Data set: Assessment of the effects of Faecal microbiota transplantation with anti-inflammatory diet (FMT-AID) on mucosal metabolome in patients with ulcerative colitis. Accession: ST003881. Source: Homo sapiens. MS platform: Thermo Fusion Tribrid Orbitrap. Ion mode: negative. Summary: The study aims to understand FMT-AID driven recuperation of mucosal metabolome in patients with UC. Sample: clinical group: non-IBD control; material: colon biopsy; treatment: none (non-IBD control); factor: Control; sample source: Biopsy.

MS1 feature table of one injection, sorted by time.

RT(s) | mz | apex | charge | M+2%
674 | 513.064 | 7.5e4 | - | -
674 | 557.109 | 6.2e4 | - | -
674 | 638.278 | 5.4e4 | - | -
674 | 702.323 | 3.5e4 | - | -
675 | 239.060 | 8.6e4 | - | -
675 | 478.266 | 5.9e4 | - | -
675 | 448.284 | 1.9e4 | - | -
677 | 506.290 | 2.1e5 | 1 | -
677 | 367.241 | 7.4e4 | - | -
677 | 173.468 | 5.5e4 | - | -
677 | 331.255 | 4.6e4 | - | -
677 | 331.276 | 4.3e4 | - | -
677 | 119.573 | 4.0e4 | - | -
677 | 450.164 | 3.1e4 | - | -
677 | 429.196 | 2.7e4 | - | -
677 | 119.575 | 2.3e4 | - | -
677 | 576.225 | 2.1e4 | - | -
677 | 518.198 | 1.8e4 | - | -
677 | 331.250 | 1.6e4 | - | -
677 | 541.290 | 1.6e4 | - | -
679 | 399.252 | 2.7e5 | 1 | -
679 | 361.216 | 2.1e5 | 1 | 27
679 | 614.270 | 9.2e4 | 1 | -
679 | 536.254 | 8.8e4 | 1 | 22
679 | 467.240 | 5.5e4 | - | -
679 | 691.398 | 4.4e4 | - | -
679 | 663.537 | 3.7e4 | - | -
679 | 479.195 | 3.4e4 | - | -
679 | 333.220 | 3.3e4 | - | -
679 | 563.273 | 2.8e4 | - | -
679 | 369.238 | 2.7e4 | - | -
679 | 632.229 | 2.3e4 | - | -
679 | 536.374 | 1.8e4 | - | -
679 | 682.258 | 1.7e4 | - | -
679 | 269.249 | 1.7e4 | - | -
681 | 616.363 | 1.3e5 | 1 | -
681 | 534.357 | 6.5e4 | - | -
681 | 146.923 | 3.9e4 | - | -
681 | 548.409 | 3.4e4 | - | -
681 | 503.265 | 3.2e4 | - | -
